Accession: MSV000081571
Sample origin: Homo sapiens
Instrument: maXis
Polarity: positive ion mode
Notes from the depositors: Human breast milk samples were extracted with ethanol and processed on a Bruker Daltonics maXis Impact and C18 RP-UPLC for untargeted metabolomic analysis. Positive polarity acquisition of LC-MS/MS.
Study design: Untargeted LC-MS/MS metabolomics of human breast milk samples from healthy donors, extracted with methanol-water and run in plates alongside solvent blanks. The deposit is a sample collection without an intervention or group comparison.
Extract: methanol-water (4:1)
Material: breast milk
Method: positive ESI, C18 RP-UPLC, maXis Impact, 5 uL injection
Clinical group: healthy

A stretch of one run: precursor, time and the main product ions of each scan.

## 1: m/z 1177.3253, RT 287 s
**vs (>70%)** 226.119
**s (30-70%)** 169.095 / 183.149 / 211.145 / 245.128 / 268.163 / 318.145 / 340.163 / 367.234 / 410.240 / 437.222 / 453.243 / 465.212 / 473.241 / 566.332 / 889.554 / 973.495 / 974.005 / 1071.562 / 1072.063 / 1072.563
**m (10-30%)** 198.122 / 233.128 / 282.180 / 324.227 / 480.317 / 578.296 / 776.465

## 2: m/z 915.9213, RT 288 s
**vs (>70%)** 226.117
**s (30-70%)** 183.149 / 211.145 / 227.112 / 318.146 / 473.240
**m (10-30%)** 136.075 / 198.121 / 217.133 / 226.153 / 233.125 / 245.127 / 268.164 / 324.226 / 340.161 / 340.188 / 344.199 / 367.239 / 410.237 / 411.242 / 453.254 / 459.230 / 480.315 / 495.297 / 566.327 / 579.297 / 677.393 / 776.471

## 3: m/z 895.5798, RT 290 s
**vs (>70%)** 226.118
**s (30-70%)** 136.075 / 183.149 / 198.123 / 211.145 / 244.167 / 268.163 / 318.143 / 340.162 / 410.243 / 578.300
**m (10-30%)** 120.080 / 169.098 / 227.102 / 245.127 / 282.181 / 340.183 / 344.193 / 367.235 / 437.219 / 453.244 / 473.241 / 480.318 / 566.330 / 584.305 / 584.805 / 699.330 / 776.467

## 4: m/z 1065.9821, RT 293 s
**vs (>70%)** 226.118
**s (30-70%)** 183.148 / 211.145 / 217.133 / 245.130 / 261.126 / 268.167 / 324.226 / 340.162 / 344.198 / 367.231 / 410.242 / 473.238 / 584.809
**m (10-30%)** 233.128 / 282.183 / 299.204 / 436.244 / 453.241 / 480.321 / 566.327 / 578.302 / 584.312 / 600.267 / 677.391 / 776.459 / 889.545 / 942.496

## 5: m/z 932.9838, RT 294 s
**vs (>70%)** 226.118
**s (30-70%)** 183.150 / 211.145 / 318.146 / 340.167 / 453.244
**m (10-30%)** 115.085 / 120.080 / 136.074 / 169.096 / 198.124 / 217.132 / 227.120 / 233.132 / 244.162 / 245.128 / 268.163 / 282.180 / 344.199 / 367.233 / 410.237 / 425.247 / 436.251 / 473.240 / 565.296 / 584.304 / 677.400 / 890.075

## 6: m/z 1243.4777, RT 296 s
**vs (>70%)** 226.118 / 410.242
**s (30-70%)** 169.098 / 183.150 / 211.145 / 233.129 / 268.164 / 318.144 / 340.161 / 437.217 / 453.247 / 566.328 / 584.305 / 584.806 / 682.359 / 776.465 / 1167.605 / 1168.618
**m (10-30%)** 198.122 / 244.165 / 245.129 / 261.120 / 367.231 / 436.257 / 465.211 / 473.238 / 578.299 / 682.874

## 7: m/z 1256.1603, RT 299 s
**vs (>70%)** 226.119 / 436.252
**s (30-70%)** 183.149 / 204.084 / 227.124 / 268.165 / 323.170 / 408.261 / 438.236 / 598.303 / 1059.609
**m (10-30%)** 197.129 / 198.124 / 211.145 / 305.165 / 311.217 / 324.223 / 356.200 / 388.165 / 437.257 / 453.238 / 507.214 / 511.278 / 624.370 / 625.375 / 697.377 / 946.528 / 947.556

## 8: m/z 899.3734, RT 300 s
**vs (>70%)** 226.118
**s (30-70%)** 183.148 / 211.143
**m (10-30%)** 129.102 / 136.075 / 169.133 / 198.122 / 212.142 / 217.133 / 226.153 / 244.160 / 245.129 / 309.160 / 323.172 / 325.191 / 327.173 / 339.202 / 354.174 / 422.240 / 436.257 / 440.255 / 453.240 / 469.273 / 470.238 / 507.220 / 511.284 / 598.299 / 624.367

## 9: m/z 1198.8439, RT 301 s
**vs (>70%)** 226.118
**s (30-70%)** 211.145 / 323.172 / 436.252 / 687.380 / 687.878
**m (10-30%)** 110.072 / 129.102 / 169.133 / 183.149 / 197.128 / 198.122 / 226.151 / 227.122 / 327.164 / 339.200 / 408.259 / 437.254 / 470.240 / 511.288 / 598.301 / 624.370 / 640.376 / 688.386 / 862.474 / 946.541 / 1059.615 / 1143.659

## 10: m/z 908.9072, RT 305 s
**vs (>70%)** 226.118
**s (30-70%)** 183.150 / 198.123 / 211.142
**m (10-30%)** 101.070 / 110.070 / 115.085 / 120.080 / 136.075 / 169.133 / 197.129 / 209.093 / 217.134 / 226.155 / 227.118 / 233.129 / 245.128 / 261.122 / 268.165 / 282.181 / 309.155 / 323.169 / 339.197 / 340.183 / 436.250 / 437.216 / 453.244 / 624.364

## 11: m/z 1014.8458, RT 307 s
**vs (>70%)** 226.119
**s (30-70%)** 183.148
**m (10-30%)** 115.085 / 198.123 / 211.143 / 257.123 / 260.107 / 309.157 / 323.172 / 341.178 / 342.185 / 436.255 / 452.288 / 470.244 / 507.226 / 511.282 / 598.297 / 624.372 / 640.374
**w (<10%)** 101.070 / 169.133 / 181.098 / 268.165 / 295.177 / 324.177 / 324.226 / 327.168 / 484.788

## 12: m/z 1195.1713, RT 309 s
**vs (>70%)** 226.119
**s (30-70%)** 183.149 / 211.143 / 268.128 / 286.140 / 323.171 / 381.214 / 399.224 / 436.254 / 511.286 / 1059.623 / 1143.651
**m (10-30%)** 226.154 / 327.166 / 354.178 / 371.228 / 437.259 / 470.243 / 507.221 / 572.328 / 598.301 / 624.370 / 697.369 / 862.478 / 946.538 / 970.034 / 1060.591 / 1144.654

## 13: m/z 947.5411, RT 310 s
**vs (>70%)** 226.119
**s (30-70%)** 183.149 / 211.143 / 245.128 / 323.173
**m (10-30%)** 110.070 / 115.088 / 129.102 / 136.074 / 169.132 / 198.121 / 282.182 / 309.164 / 325.186 / 339.201 / 340.162 / 342.185 / 354.178 / 436.255 / 453.244 / 454.247 / 470.245 / 507.227 / 511.287 / 566.327 / 572.326 / 578.294 / 624.367

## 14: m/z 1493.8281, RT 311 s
**vs (>70%)** 226.118 / 436.253
**s (30-70%)** 268.128 / 286.138 / 381.212 / 399.221 / 624.372
**m (10-30%)** 183.148 / 185.092 / 211.145 / 323.171 / 363.201 / 371.228 / 400.227 / 408.257 / 437.258 / 507.223 / 511.285 / 598.296 / 697.369 / 721.420 / 862.481 / 1059.617 / 1060.613 / 1143.651 / 1292.715 / 1293.055 / 1293.375

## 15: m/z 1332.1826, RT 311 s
**vs (>70%)** 226.118 / 268.128 / 286.140 / 381.212 / 436.255
**s (30-70%)** 183.150 / 211.142 / 323.170 / 371.226 / 399.224 / 507.225 / 511.284 / 598.297
**m (10-30%)** 169.135 / 185.093 / 198.123 / 226.154 / 258.151 / 327.167 / 408.267 / 437.258 / 440.249 / 470.241 / 624.365 / 697.366 / 862.482 / 1060.927 / 1144.652

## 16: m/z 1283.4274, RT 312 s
**vs (>70%)** 226.117
**s (30-70%)** 211.143 / 268.165 / 323.177 / 436.251 / 437.254 / 453.240 / 598.299
**m (10-30%)** 110.075 / 120.084 / 169.095 / 183.150 / 226.153 / 227.124 / 245.128 / 379.199 / 408.262 / 410.235 / 422.232 / 511.289 / 572.817 / 624.368 / 753.436 / 1143.634 / 1278.440 / 1279.791 / 1280.094 / 1280.461

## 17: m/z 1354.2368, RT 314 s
**vs (>70%)** 410.237 / 453.243 / 473.236
**s (30-70%)** 226.117 / 244.164 / 245.129 / 268.160 / 318.146 / 340.161 / 411.240 / 465.211 / 480.319 / 566.332 / 567.334 / 578.290 / 578.325 / 584.303 / 636.302 / 727.950 / 738.905 / 788.443 / 889.545 / 1143.625 / 1167.605 / 1168.612 / 1171.614 / 1172.604 / 1334.679

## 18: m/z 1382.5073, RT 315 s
**vs (>70%)** 410.242 / 1363.725 / 1364.736
**s (30-70%)** 226.118 / 244.165 / 268.163 / 367.232 / 453.244 / 460.214 / 480.320 / 566.330 / 578.297 / 584.810 / 682.363 / 683.375 / 736.363 / 776.459 / 1167.604 / 1284.698 / 1365.728
**m (10-30%)** 211.143 / 282.180 / 465.208 / 550.300 / 579.300 / 889.538 / 961.484 / 1285.702

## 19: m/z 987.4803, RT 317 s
**vs (>70%)** 226.120
**s (30-70%)** 183.149 / 211.144 / 227.121 / 354.182 / 624.373
**m (10-30%)** 110.072 / 115.089 / 197.126 / 198.122 / 261.125 / 280.167 / 323.173 / 327.166 / 408.264 / 436.256 / 444.241 / 452.287 / 453.244 / 484.786 / 507.218 / 511.283 / 598.300 / 640.370 / 640.873 / 753.438 / 862.493 / 946.531

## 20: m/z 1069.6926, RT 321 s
**vs (>70%)** 226.118
**s (30-70%)** 183.147 / 211.143 / 227.122 / 323.175 / 436.255
**m (10-30%)** 101.072 / 110.071 / 169.132 / 198.125 / 212.145 / 226.152 / 268.169 / 282.182 / 309.156 / 327.167 / 354.180 / 422.234 / 426.243 / 511.284 / 598.294 / 624.372 / 640.380 / 640.880 / 697.363 / 776.466 / 946.537 / 1059.617

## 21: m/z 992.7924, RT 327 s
**vs (>70%)** 211.142 / 226.117
**s (30-70%)** 198.122
**m (10-30%)** 84.044 / 101.070 / 110.070 / 183.147 / 197.125 / 227.120 / 230.121 / 240.132 / 243.104 / 245.130 / 260.116 / 268.163 / 323.169 / 327.167 / 354.177 / 369.197 / 426.230 / 436.255 / 448.226 / 453.243 / 470.241 / 507.228 / 640.405 / 707.406 / 946.530

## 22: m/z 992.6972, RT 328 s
**vs (>70%)** 226.115
**s (30-70%)** 183.148 / 211.145 / 323.172
**m (10-30%)** 84.080 / 170.131 / 171.111 / 183.073 / 185.089 / 198.127 / 212.142 / 217.136 / 227.119 / 268.168 / 326.185 / 338.191 / 340.199 / 354.176 / 436.257 / 440.247 / 453.257 / 454.241 / 578.298 / 583.830 / 606.361 / 624.369 / 666.349 / 753.444

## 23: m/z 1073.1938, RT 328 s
**vs (>70%)** 226.121
**s (30-70%)** 183.147 / 211.142 / 436.256
**m (10-30%)** 115.087 / 136.075 / 169.131 / 184.150 / 198.124 / 243.140 / 252.108 / 323.173 / 325.185 / 339.207 / 354.175 / 368.235 / 449.235 / 470.248 / 511.294 / 552.320 / 565.300 / 598.305 / 606.366 / 624.373 / 640.379 / 720.397 / 903.019 / 1059.627

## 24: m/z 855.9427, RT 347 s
**vs (>70%)** 437.195 / 438.196
**s (30-70%)** 439.194
**m (10-30%)** 211.146 / 226.119 / 261.142 / 440.201 / 598.301 / 640.372
**w (<10%)** 110.072 / 147.075 / 198.127 / 212.151 / 261.117 / 277.162 / 335.102 / 379.180 / 453.246 / 511.281 / 540.788 / 550.330 / 568.812 / 604.320 / 631.360 / 641.370 / 663.410 / 668.354 / 744.417

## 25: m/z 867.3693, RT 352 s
**vs (>70%)** 453.166
**m (10-30%)** 323.171 / 454.168 / 455.163
**w (<10%)** 120.081 / 169.130 / 184.150 / 226.122 / 243.064 / 298.962 / 363.227 / 424.408 / 438.199 / 440.246 / 462.030 / 508.084 / 510.293 / 529.060 / 599.297 / 621.401 / 630.773 / 637.897 / 640.386 / 657.391 / 709.950 / 759.421 / 824.422 / 838.494

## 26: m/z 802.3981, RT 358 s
**vs (>70%)** 337.275 / 556.302
**m (10-30%)** 140.068 / 152.070 / 188.089 / 220.035 / 338.274 / 538.290 / 557.310 / 586.310 / 604.321
**w (<10%)** 122.061 / 134.060 / 206.108 / 216.065 / 226.116 / 294.074 / 325.185 / 339.289 / 368.154 / 539.295 / 540.286 / 558.309 / 678.753 / 766.385 / 767.397 / 784.400 / 802.401

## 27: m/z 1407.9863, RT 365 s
**vs (>70%)** 1407.995
**m (10-30%)** 136.076 / 201.125 / 1376.084
**w (<10%)** 129.102 / 193.099 / 216.101 / 221.091 / 231.153 / 301.149 / 406.737 / 457.194 / 569.226 / 906.714 / 1147.530 / 1174.937 / 1327.002 / 1381.142 / 1391.112 / 1394.157 / 1394.633 / 1394.775 / 1401.596 / 1403.125 / 1403.506 / 1405.886 / 1406.077 / 1406.172

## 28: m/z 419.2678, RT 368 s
**vs (>70%)** 265.132
**s (30-70%)** 247.121
**m (10-30%)** 211.099 / 229.111 / 266.134 / 283.143
**w (<10%)** 248.126

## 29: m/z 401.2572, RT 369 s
**vs (>70%)** 265.132
**s (30-70%)** 247.122
**m (10-30%)** 229.111 / 266.133 / 283.142
**w (<10%)** 211.100 / 248.125 / 249.153

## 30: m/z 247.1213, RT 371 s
**vs (>70%)** 247.121
**s (30-70%)** 229.110
**m (10-30%)** 148.084 / 165.000 / 188.987 / 211.099 / 212.103
**w (<10%)** 108.995 / 124.084 / 129.065 / 136.058 / 146.094 / 163.129 / 181.008 / 189.974 / 206.981 / 225.099 / 230.112 / 235.063

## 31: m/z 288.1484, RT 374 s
**vs (>70%)** 247.121 / 265.131
**s (30-70%)** 211.101 / 229.112
**m (10-30%)** 135.007 / 247.082 / 247.245 / 248.125 / 266.138 / 283.139
**w (<10%)** 100.986 / 135.104 / 168.981 / 173.043 / 190.055 / 193.010 / 195.944 / 197.980 / 201.017 / 206.994 / 212.112 / 219.092 / 233.070 / 237.039 / 243.113 / 249.153 / 251.129 / 283.117

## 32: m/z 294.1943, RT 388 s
**vs (>70%)** 275.151
**s (30-70%)** 131.002 / 167.022
**m (10-30%)** 149.009 / 223.047 / 239.131 / 257.144 / 276.154
**w (<10%)** 81.071 / 95.086 / 98.975 / 109.102 / 112.026 / 112.989 / 116.983 / 185.033 / 225.115 / 240.132 / 257.214 / 258.146 / 269.705

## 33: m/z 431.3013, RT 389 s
**vs (>70%)** 167.024 / 223.050 / 275.151 / 331.178
**s (30-70%)** 131.001 / 149.011 / 203.112 / 257.142 / 293.163 / 294.196 / 349.188
**m (10-30%)** 95.087 / 112.029 / 239.130 / 257.211 / 276.155 / 294.166 / 294.693 / 332.183 / 350.193
**w (<10%)** 109.099 / 175.095 / 205.038 / 212.123 / 224.054 / 303.199 / 311.174 / 313.166

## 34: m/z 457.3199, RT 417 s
**vs (>70%)** 275.152
**s (30-70%)** 293.163
**m (10-30%)** 239.132 / 257.141 / 276.156
**w (<10%)** 277.185 / 294.168 / 311.174

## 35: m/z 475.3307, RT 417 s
**vs (>70%)** 275.153
**s (30-70%)** 293.163
**m (10-30%)** 239.131 / 257.142
**w (<10%)** 276.155 / 294.166 / 311.173

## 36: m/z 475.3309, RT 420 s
**vs (>70%)** 275.152
**s (30-70%)** 293.164
**m (10-30%)** 239.131 / 257.142
**w (<10%)** 276.157 / 294.172 / 311.174

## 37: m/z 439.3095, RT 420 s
**vs (>70%)** 275.152
**s (30-70%)** 293.163
**m (10-30%)** 239.131 / 257.142 / 276.156
**w (<10%)** 240.135 / 294.169 / 311.176

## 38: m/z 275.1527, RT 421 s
**vs (>70%)** 275.153
**m (10-30%)** 239.130 / 257.143
**w (<10%)** 84.962 / 106.054 / 110.086 / 128.985 / 131.000 / 131.081 / 146.994 / 151.028 / 158.025 / 161.048 / 165.004 / 167.075 / 192.955 / 193.115 / 204.976 / 207.087 / 209.068 / 215.078 / 223.081 / 223.152 / 233.125 / 240.141 / 241.127 / 241.162 / 258.146

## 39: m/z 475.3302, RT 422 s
**vs (>70%)** 275.152
**s (30-70%)** 293.164
**m (10-30%)** 257.143
**w (<10%)** 239.134 / 276.155 / 294.166 / 311.174

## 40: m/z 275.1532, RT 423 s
**vs (>70%)** 275.153
**m (10-30%)** 239.130 / 257.141
**w (<10%)** 115.008 / 128.990 / 142.080 / 151.079 / 158.021 / 160.100 / 163.026 / 175.062 / 175.096 / 189.075 / 209.065 / 215.058 / 217.108 / 219.051 / 223.105 / 223.158 / 230.252 / 240.132 / 258.157 / 262.108 / 273.156

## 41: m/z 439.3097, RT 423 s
**vs (>70%)** 275.152
**s (30-70%)** 293.163
**m (10-30%)** 239.133 / 257.142 / 311.174
**w (<10%)** 276.158 / 294.170

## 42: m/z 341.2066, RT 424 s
**vs (>70%)** 275.154
**s (30-70%)** 293.163
**m (10-30%)** 148.965 / 187.006 / 189.001 / 257.142 / 307.160 / 311.167 / 341.202
**w (<10%)** 126.968 / 133.975 / 139.008 / 144.996 / 146.013 / 150.958 / 176.985 / 177.008 / 177.984 / 233.030 / 233.104 / 239.135 / 240.138 / 276.161 / 288.803 / 294.161 / 298.138 / 314.050 / 339.245

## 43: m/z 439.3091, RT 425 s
**vs (>70%)** 275.153
**s (30-70%)** 293.164
**m (10-30%)** 257.141
**w (<10%)** 239.131 / 276.157 / 294.165 / 311.173

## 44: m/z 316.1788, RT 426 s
**vs (>70%)** 275.154
**s (30-70%)** 149.058 / 257.142 / 276.157 / 293.164
**m (10-30%)** 239.136
**w (<10%)** 79.015 / 105.034 / 114.946 / 116.966 / 117.077 / 121.102 / 147.002 / 148.978 / 163.153 / 174.994 / 176.985 / 195.141 / 249.084 / 258.137 / 271.100 / 273.131 / 277.160 / 277.188 / 278.148 / 291.126 / 294.160 / 311.181

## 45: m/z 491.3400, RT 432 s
**vs (>70%)** 301.169
**s (30-70%)** 283.159
**m (10-30%)** 302.171 / 303.178
**w (<10%)** 219.022 / 265.155 / 284.158

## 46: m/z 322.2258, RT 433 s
**vs (>70%)** 303.183
**s (30-70%)** 167.023 / 285.176 / 304.187
**m (10-30%)** 112.030 / 131.001 / 149.009 / 211.201 / 223.048 / 267.162
**w (<10%)** 95.084 / 98.974 / 101.997 / 103.024 / 109.097 / 116.987 / 143.002 / 153.010 / 173.154 / 180.105 / 185.050 / 231.080 / 268.172 / 285.247 / 286.181 / 295.099 / 298.129 / 308.173

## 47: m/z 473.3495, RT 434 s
**vs (>70%)** 223.048 / 303.185
**s (30-70%)** 217.126 / 322.225 / 359.210 / 377.221
**m (10-30%)** 112.027 / 131.001 / 149.011 / 167.023 / 267.164 / 285.174 / 285.240 / 304.192 / 321.198 / 322.726 / 360.209
**w (<10%)** 109.101 / 185.034 / 211.207 / 224.052 / 226.136 / 268.165 / 286.248 / 307.182 / 323.223 / 341.201 / 378.225

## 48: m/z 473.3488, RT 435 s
**vs (>70%)** 223.049 / 303.184
**s (30-70%)** 167.021 / 217.125 / 285.175 / 322.230 / 359.211 / 377.221
**m (10-30%)** 112.028 / 112.992 / 131.003 / 149.011 / 211.206 / 267.161 / 285.243 / 304.185 / 321.192 / 473.345
**w (<10%)** 121.034 / 123.116 / 185.033 / 189.117 / 226.133 / 268.163 / 286.176 / 322.730 / 323.228 / 341.200

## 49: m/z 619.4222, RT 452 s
**vs (>70%)** 540.004
**s (30-70%)** 558.010
**m (10-30%)** 309.176 / 310.177 / 311.191 / 329.199 / 331.957 / 351.964 / 393.973 / 413.973 / 415.972 / 455.988 / 475.992 / 477.988
**w (<10%)** 122.991 / 227.988 / 287.956 / 290.931 / 291.943 / 327.186 / 329.967 / 333.943 / 353.954 / 373.967 / 457.984 / 478.983 / 496.000 / 541.008

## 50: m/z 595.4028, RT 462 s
**vs (>70%)** 335.189
**s (30-70%)** 317.178
**m (10-30%)** 318.183 / 336.192

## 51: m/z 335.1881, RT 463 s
**vs (>70%)** 317.177 / 335.188
**m (10-30%)** 140.984 / 142.981 / 142.999 / 149.009 / 157.017 / 161.013 / 165.010 / 170.994 / 174.991 / 189.007 / 318.182 / 333.150
**w (<10%)** 128.984 / 130.998 / 139.007 / 153.991 / 156.980 / 167.001 / 169.003 / 169.018 / 171.028 / 172.992 / 176.984 / 185.012 / 199.026 / 215.017
